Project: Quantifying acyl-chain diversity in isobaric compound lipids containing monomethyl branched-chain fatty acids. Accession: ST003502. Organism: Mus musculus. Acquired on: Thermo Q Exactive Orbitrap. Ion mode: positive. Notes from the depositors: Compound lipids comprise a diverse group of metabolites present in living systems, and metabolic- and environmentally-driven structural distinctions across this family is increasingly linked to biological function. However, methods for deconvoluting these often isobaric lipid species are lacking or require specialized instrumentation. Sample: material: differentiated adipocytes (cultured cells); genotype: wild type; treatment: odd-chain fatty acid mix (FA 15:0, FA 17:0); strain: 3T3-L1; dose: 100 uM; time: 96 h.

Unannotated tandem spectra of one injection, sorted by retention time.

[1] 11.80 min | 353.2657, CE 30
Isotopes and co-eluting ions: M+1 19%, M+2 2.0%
353.2657 <100>
224.8112 <26>
219.8397 <29>
156.0644 <27>
92.0083 <41>

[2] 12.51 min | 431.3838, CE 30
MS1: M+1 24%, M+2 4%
244.0591 <63>
188.1570 <72>
93.0697 <83>
83.0852 <63>
82.9503 <56>
81.0695 <100>
63.9019 <58>
56.9267 <50>

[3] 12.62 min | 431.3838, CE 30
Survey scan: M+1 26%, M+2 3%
157.7289 <71>
134.4003 <75>
94.5556 <77>
92.2397 <69>
92.0096 <100>
75.5771 <66>
64.4055 <66>
61.2043 <60>

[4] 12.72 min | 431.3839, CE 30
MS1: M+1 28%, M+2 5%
333.8454 <46>
301.1868 <51>
175.1472 <45>
92.0092 <100>

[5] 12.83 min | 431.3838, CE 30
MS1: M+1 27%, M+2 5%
237.2707 <89>
199.2462 <100>
92.0120 <90>
81.0697 <96>

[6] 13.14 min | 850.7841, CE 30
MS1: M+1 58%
218.7905 <76>
183.0315 <73>
103.0246 <80>
92.0100 <100>

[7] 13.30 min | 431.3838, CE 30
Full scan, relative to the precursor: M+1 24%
356.0179 <94>
209.8009 <100>
96.0374 <96>
81.0698 <92>

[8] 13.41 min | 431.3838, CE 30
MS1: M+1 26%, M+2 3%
177.1848 <76>
124.0608 <80>
92.0090 <100>
88.9100 <75>

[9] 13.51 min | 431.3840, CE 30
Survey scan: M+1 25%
264.3132 <76>
95.0852 <100>
60.2361 <59>
59.1069 <59>
53.6548 <61>
52.9007 <51>

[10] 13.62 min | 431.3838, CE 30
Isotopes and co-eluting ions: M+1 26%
221.0131 <95>
214.2621 <82>
155.8529 <89>
95.0857 <100>
92.0111 <83>
84.9118 <79>
83.0853 <93>

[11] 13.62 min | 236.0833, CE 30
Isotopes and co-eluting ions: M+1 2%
236.0827 <100>
152.9275 <6>
122.9640 <7>
85.0372 <5>

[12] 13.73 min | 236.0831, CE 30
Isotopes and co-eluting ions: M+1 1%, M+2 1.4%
236.0832 <100>
136.0075 <4>
125.9394 <3>
92.0122 <4>
92.0078 <6>

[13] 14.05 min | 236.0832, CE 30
236.0824 <100>
160.1224 <7>
155.9557 <7>
130.1441 <7>

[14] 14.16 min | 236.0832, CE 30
236.0826 <100>
214.9397 <7>
187.1182 <7>
169.9025 <7>
111.0310 <7>
106.0414 <6>

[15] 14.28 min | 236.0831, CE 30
236.0826 <100>
139.9695 <7>
92.0083 <9>
59.0075 <5>

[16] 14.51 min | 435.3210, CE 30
342.4457 <100>
244.8892 <77>
214.7393 <88>
199.6493 <83>
198.6686 <73>
189.0326 <79>
148.7921 <83>
136.0859 <75>
117.2095 <79>
104.5345 <77>
102.7114 <77>
85.4480 <74>
56.4166 <61>
52.2883 <57>
50.1320 <63>

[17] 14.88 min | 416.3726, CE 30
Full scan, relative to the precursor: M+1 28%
286.8277 <54>
129.0543 <100>
123.0044 <54>
92.0087 <63>

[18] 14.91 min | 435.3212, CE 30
366.3414 <90>
349.1565 <86>
103.8763 <79>
92.0079 <100>

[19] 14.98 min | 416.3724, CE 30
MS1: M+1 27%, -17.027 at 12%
319.1997 <100>
272.6131 <91>
142.5770 <84>
119.0925 <97>
66.6710 <89>
64.1712 <78>
55.4302 <67>

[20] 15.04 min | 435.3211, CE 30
282.7689 <100>
170.7345 <83>
156.7527 <84>
142.4124 <76>
89.9757 <82>
89.6888 <78>
88.2583 <82>
86.4298 <70>
82.1547 <88>
64.3565 <77>
60.2165 <91>
59.2784 <70>

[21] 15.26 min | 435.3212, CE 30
376.0257 <77>
174.6368 <68>
112.3774 <58>
92.0078 <100>
91.0727 <58>
83.4631 <59>
62.4634 <59>
59.8752 <58>
56.8359 <51>
56.4721 <47>
51.6366 <54>
51.3742 <49>

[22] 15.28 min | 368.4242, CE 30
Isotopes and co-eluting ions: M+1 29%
368.4228 <100>
355.8659 <3>
288.7113 <2>
62.0441 <2>
60.0809 <3>

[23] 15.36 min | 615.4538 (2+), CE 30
757.5186 <27>
750.9637 <28>
731.5939 <24>
695.2255 <30>
661.6738 <26>
519.3749 <24>
483.9081 <25>
408.5379 <26>
404.8767 <25>
392.2180 <26>
354.9574 <27>
350.9451 <24>
343.7802 <26>
307.2448 <25>
305.0044 <24>
177.1120 <26>
133.0854 <80>
89.0595 <100>

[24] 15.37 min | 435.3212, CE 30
382.6535 <100>
214.6744 <94>
141.3184 <89>
124.2122 <86>
73.9648 <82>
61.8921 <80>
54.7867 <75>
51.7147 <71>

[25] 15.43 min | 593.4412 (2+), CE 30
1037.1844 <20>
915.5383 <17>
425.2038 <17>
267.3986 <16>
177.1124 <17>
156.0014 <16>
133.0854 <69>
126.2375 <13>
115.7919 <14>
104.9320 <14>
97.7385 <13>
94.2026 <13>
92.0087 <21>
89.0594 <100>
88.7891 <14>

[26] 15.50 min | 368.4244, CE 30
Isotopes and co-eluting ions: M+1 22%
368.4229 <100>
127.0372 <2>
120.9497 <2>
92.0103 <4>
60.0806 <3>

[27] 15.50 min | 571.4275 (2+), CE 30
1131.0295 <19>
939.3390 <22>
608.8157 <21>
566.3536 <16>
412.4623 <17>
265.6424 <22>
197.9955 <17>
177.1113 <22>
133.0853 <54>
120.8941 <14>
116.1581 <13>
92.0087 <24>
89.0594 <100>
83.1970 <15>

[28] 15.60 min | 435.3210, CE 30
141.1645 <100>
140.9998 <86>
132.0068 <91>
57.0065 <86>

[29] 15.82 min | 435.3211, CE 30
235.9515 <92>
158.0648 <86>
109.9840 <65>
92.0088 <100>

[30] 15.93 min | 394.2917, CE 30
1650.3727 <100>
872.3403 <91>

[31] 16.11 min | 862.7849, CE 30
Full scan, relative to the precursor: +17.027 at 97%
459.4972 <100>
244.9437 <77>
187.7939 <84>
136.9406 <82>
133.8831 <75>
100.1197 <75>
89.0590 <81>
81.0700 <79>
76.0760 <78>
62.9307 <63>

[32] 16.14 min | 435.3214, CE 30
294.4389 <84>
174.1435 <100>
146.0961 <93>
93.4912 <83>
92.1575 <81>
76.5948 <76>
72.6189 <76>
71.3258 <74>
66.0341 <68>
62.8829 <86>
61.4192 <68>
53.6612 <77>

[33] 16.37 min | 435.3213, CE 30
396.5509 <95>
155.8577 <100>
139.2599 <88>
91.4234 <88>
79.7566 <78>
79.0174 <98>
74.6457 <74>
65.5556 <80>

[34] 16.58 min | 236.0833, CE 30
236.0828 <100>
203.0501 <7>
92.0099 <9>
83.9871 <7>

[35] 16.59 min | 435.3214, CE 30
413.4926 <89>
354.9544 <100>
214.9222 <93>
120.8708 <84>

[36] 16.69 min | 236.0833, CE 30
236.0826 <100>
92.0108 <7>
80.0610 <4>
74.9454 <6>

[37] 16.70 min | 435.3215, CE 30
288.0563 <78>
229.0457 <73>
143.8906 <82>
119.8482 <81>
92.0112 <100>
68.9546 <62>

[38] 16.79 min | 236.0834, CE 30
236.0822 <100>
196.5890 <6>
137.1337 <6>
121.6261 <6>
70.6021 <5>
69.3910 <5>
60.7456 <5>
55.0141 <6>

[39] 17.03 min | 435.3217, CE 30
267.9273 <100>
84.8092 <73>
76.6201 <84>
71.0852 <78>
67.8243 <78>
62.3972 <64>
54.3070 <66>
53.3934 <69>

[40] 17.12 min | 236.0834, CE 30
236.0819 <100>
221.1387 <6>
129.8369 <5>
92.0111 <8>

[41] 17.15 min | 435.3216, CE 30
419.1865 <98>
359.4391 <96>
331.9192 <100>
243.0853 <97>
196.7967 <83>
72.9579 <80>

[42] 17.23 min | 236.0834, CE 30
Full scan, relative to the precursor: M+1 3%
236.0826 <100>
198.8653 <6>
130.9498 <6>
68.0014 <6>

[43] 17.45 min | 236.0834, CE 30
236.0825 <100>
214.9818 <7>
120.8966 <6>
92.0073 <13>

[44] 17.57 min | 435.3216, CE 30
225.6254 <96>
191.2640 <98>
155.5867 <100>
119.8453 <94>
70.5135 <84>
62.8522 <89>
60.5441 <88>
58.5001 <84>

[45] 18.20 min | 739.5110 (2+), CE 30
872.9095 <19>
739.5112 <27>
726.4886 <24>
680.4296 <53>
667.4280 <30>
569.4487 <30>
556.4437 <45>
543.4390 <36>
254.6484 <19>
184.0733 <31>
164.2321 <16>
162.9551 <57>
146.9812 <100>

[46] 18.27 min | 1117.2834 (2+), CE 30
1519.0425 <6>
1445.8348 <7>
1407.1017 <7>
1141.4540 <7>
812.8606 <6>
753.5208 <17>
752.5140 <88>
694.4514 <12>
693.4486 <71>
570.4600 <17>
569.4510 <100>
547.4656 <30>
508.8072 <6>
476.3128 <5>
475.5230 <6>
439.2222 <7>
399.9128 <5>
394.0044 <5>

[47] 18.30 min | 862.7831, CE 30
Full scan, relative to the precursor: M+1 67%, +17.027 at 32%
524.0880 <31>
503.1722 <30>
264.2694 <86>
92.0087 <100>

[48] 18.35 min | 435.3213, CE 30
327.4873 <84>
155.3157 <100>
95.4460 <79>
58.4716 <70>

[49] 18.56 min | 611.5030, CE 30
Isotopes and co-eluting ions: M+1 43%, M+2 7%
582.4354 <33>
558.3787 <33>
557.1878 <32>
519.2509 <30>
327.2881 <62>
284.2670 <41>
283.2625 <53>
173.8743 <30>
131.0854 <34>
95.0853 <67>
93.0696 <37>
92.0086 <100>
91.0541 <39>
85.1010 <33>
81.0696 <55>
71.0855 <47>
67.0542 <48>
57.0698 <56>

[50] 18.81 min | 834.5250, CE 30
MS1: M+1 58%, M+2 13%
766.5323 <20>
720.6122 <14>
583.4694 <42>
474.9137 <13>
416.3544 <13>
315.0652 <14>
184.0732 <100>
146.9816 <98>
105.9596 <13>
104.0513 <11>
92.0177 <11>
92.0124 <28>
92.0065 <24>
86.0962 <39>
77.9719 <9>

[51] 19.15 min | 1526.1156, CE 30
1325.6227 <3>
1226.8728 <2>
1191.5692 <3>
1154.9244 <3>
636.2877 <3>
247.6864 <2>
214.4250 <2>
185.0758 <5>
184.0730 <100>
178.6853 <2>
137.1367 <2>
124.9997 <6>

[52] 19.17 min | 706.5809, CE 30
186.0775 <2>
185.0766 <2>
184.0731 <100>
124.9996 <3>
86.0962 <7>

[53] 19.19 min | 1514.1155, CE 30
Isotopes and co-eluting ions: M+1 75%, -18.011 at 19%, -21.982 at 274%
782.5576 <2>
732.5443 <3>
198.0884 <2>
184.0730 <100>
146.9817 <2>
124.9997 <5>

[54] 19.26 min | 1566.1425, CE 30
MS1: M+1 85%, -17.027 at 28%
1052.8308 <3>
758.5720 <5>
504.3372 <2>
481.7073 <2>
440.2806 <2>
198.0883 <3>
184.0730 <100>
184.0483 <2>
124.9992 <5>

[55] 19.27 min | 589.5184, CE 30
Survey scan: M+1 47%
589.5134 <53>
522.6452 <40>
355.4019 <34>
312.2655 <36>
135.1162 <37>
120.8887 <34>
95.0854 <100>
92.0127 <37>
92.0081 <100>
83.0855 <40>
81.0695 <53>
69.0698 <78>
67.0539 <63>
62.0750 <30>

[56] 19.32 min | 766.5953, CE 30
625.5142 <4>
184.0731 <100>
124.9992 <2>
86.0961 <8>

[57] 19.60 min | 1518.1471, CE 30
185.0766 <7>
184.0731 <100>
124.9992 <6>

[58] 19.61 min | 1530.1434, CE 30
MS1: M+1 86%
784.5674 <3>
746.5630 <2>
184.0730 <100>
124.9994 <7>

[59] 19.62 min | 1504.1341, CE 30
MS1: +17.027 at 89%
1080.2847 <4>
1072.0502 <4>
756.8025 <3>
747.5524 <4>
595.3799 <3>
543.1558 <4>
482.7231 <3>
312.8284 <4>
271.6263 <3>
214.2308 <3>
185.0757 <6>
184.0730 <100>
167.1670 <3>
124.9999 <6>
110.5472 <3>

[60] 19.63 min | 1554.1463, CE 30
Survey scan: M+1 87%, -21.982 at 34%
808.5838 <3>
746.5660 <2>
184.0733 <100>
124.9992 <4>

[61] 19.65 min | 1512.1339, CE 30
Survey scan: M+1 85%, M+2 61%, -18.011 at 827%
746.5621 <2>
184.0730 <100>
124.9996 <5>

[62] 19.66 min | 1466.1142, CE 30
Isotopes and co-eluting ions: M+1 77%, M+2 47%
746.5654 <3>
185.0765 <4>
184.0728 <100>
124.9994 <5>

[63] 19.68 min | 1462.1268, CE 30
185.0768 <5>
184.0731 <100>
124.9993 <5>

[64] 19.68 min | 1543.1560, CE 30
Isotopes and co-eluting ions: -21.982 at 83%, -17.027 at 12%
772.5850 <3>
185.0767 <6>
184.0730 <100>
124.9995 <6>

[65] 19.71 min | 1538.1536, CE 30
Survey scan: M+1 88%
1487.8958 <2>
184.0730 <100>
124.9988 <8>

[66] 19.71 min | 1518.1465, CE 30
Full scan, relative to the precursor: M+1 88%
772.5799 <3>
746.5718 <2>
184.0731 <100>
124.9991 <5>

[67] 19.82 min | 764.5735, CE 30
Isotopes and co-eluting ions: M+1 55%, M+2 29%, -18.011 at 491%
102.1275 <100>
60.0808 <4>

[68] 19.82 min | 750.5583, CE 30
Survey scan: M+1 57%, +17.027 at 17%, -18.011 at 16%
88.1118 <100>

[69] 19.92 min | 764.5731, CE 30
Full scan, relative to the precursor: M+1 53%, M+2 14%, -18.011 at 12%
102.1275 <100>
60.0808 <4>

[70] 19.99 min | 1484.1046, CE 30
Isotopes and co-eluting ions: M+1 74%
184.0731 <100>
124.9991 <5>

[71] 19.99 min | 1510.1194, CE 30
760.5712 <3>
184.0729 <100>
124.9995 <6>

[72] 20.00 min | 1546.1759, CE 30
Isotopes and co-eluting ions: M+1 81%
786.5975 <3>
760.5827 <3>
184.0731 <100>
124.9992 <5>

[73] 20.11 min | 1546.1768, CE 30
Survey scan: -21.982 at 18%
786.6004 <3>
760.5814 <2>
184.0731 <100>
124.9993 <5>

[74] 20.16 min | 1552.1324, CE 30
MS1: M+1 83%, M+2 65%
1332.7950 <3>
1231.4913 <4>
863.6083 <3>
760.5795 <5>
412.7768 <2>
184.0979 <2>
184.0733 <100>
124.9992 <5>
